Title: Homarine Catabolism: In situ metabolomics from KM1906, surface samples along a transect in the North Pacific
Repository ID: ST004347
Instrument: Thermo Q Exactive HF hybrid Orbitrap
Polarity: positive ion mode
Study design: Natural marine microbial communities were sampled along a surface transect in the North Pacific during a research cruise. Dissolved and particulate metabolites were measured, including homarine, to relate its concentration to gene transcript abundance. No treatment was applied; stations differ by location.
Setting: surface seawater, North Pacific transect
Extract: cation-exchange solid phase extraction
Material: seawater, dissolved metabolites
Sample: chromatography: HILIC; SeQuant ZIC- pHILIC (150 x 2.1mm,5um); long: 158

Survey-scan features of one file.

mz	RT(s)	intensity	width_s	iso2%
425.009	405	1.7e4	15	-
318.300	405	1.5e4	9	-
196.108	405	1.5e4	28	-
338.056	405	1.5e4	12	-
166.086	406	1.6e4	17	-
492.049	407	5.3e4	20	-
261.955	407	2.8e4	28	-
351.945	407	2.0e4	20	-
123.117	407	1.8e4	28	-
69.045	408	5.5e4	14	-
107.061	408	4.7e4	13	-
123.056	408	4.1e4	17	-
106.066	408	3.4e4	15	-
114.055	408	2.6e4	20	-
70.041	408	2.3e4	20	-
105.070	408	2.0e4	42	-
124.039	408	1.7e4	25	-
292.132	408	1.5e4	16	-
300.192	408	1.5e4	12	-
396.395	408	1.4e4	9	-
96.045	409	6.8e4	18	-
96.056	409	6.4e4	6	-
85.051	409	5.3e4	11	-
84.057	409	4.5e4	14	-
120.056	409	4.5e4	12	-
329.280	409	3.9e4	79	-
110.072	409	3.5e4	31	-
111.067	409	3.3e4	29	-
97.051	409	2.5e4	12	-
126.066	409	2.5e4	29	-
144.081	409	2.2e4	20	-
73.040	409	2.2e4	27	-
110.060	409	1.9e4	10	-
120.081	409	1.7e4	10	-
416.374	409	1.6e4	28	-
125.082	410	2.2e4	29	-
340.348	410	1.7e4	16	-
88.022	410	1.6e4	11	-
339.088	410	1.5e4	18	-
457.069	411	4.9e4	32	-
446.991	411	4.5e4	18	-
288.011	411	2.5e4	24	-
117.111	411	2.3e4	15	-
98.061	411	2.0e4	31	-
475.298	411	1.7e4	11	-
469.976	411	1.5e4	19	-
152.071	412	3.7e4	8	-
162.113	412	3.5e4	35	-
84.058	412	2.9e4	30	-
126.128	412	1.7e4	13	-
213.094	412	1.5e4	56	-
356.280	413	1.8e4	42	-
246.984	413	1.4e4	16	-
139.050	414	6.4e4	28	-
118.052	414	5.4e4	7	-
285.973	414	4.9e4	33	-
226.211	414	1.9e4	40	-
208.118	414	1.7e4	20	-
67.030	414	1.5e4	9	-
136.062	415	2.2e4	15	-
111.081	415	1.6e4	38	-
219.047	416	2.5e4	79	-
112.112	416	1.5e4	31	-
98.091	417	2.5e4	19	-
109.076	417	2.2e4	65	-
144.066	417	1.7e4	27	-
304.175	417	1.6e4	24	-
99.038	417	1.5e4	13	-
218.212	417	1.5e4	8	-
96.056	418	3.3e4	16	-
183.161	418	2.5e4	32	-
126.092	418	2.0e4	39	-
142.086	418	1.9e4	56	-
165.139	418	1.8e4	18	-
334.310	418	1.8e4	49	-
202.144	418	1.6e4	6	-
447.347	418	1.4e4	13	-
227.290	419	2.0e4	20	-
141.983	419	1.9e4	8	-
216.159	419	1.6e4	9	-
101.079	419	1.6e4	6	-
216.123	419	3.1e4	29	-
84.081	419	2.0e4	29	-
71.050	419	1.9e4	18	-
103.051	419	1.5e4	7	-
186.953	420	3.0e4	70	-
234.134	420	1.7e4	36	-
73.065	420	1.5e4	7	-
122.060	420	1.5e4	24	-
135.044	421	1.9e4	10	-
98.090	422	2.4e4	6	-
142.159	422	1.9e4	6	-
330.264	422	1.8e4	50	-
189.123	422	1.7e4	17	-
113.060	422	1.6e4	11	-
186.149	422	1.5e4	12	-
77.039	423	2.8e4	79	-
174.113	423	2.3e4	29	-
243.207	423	2.3e4	28	-
162.076	423	1.9e4	14	-
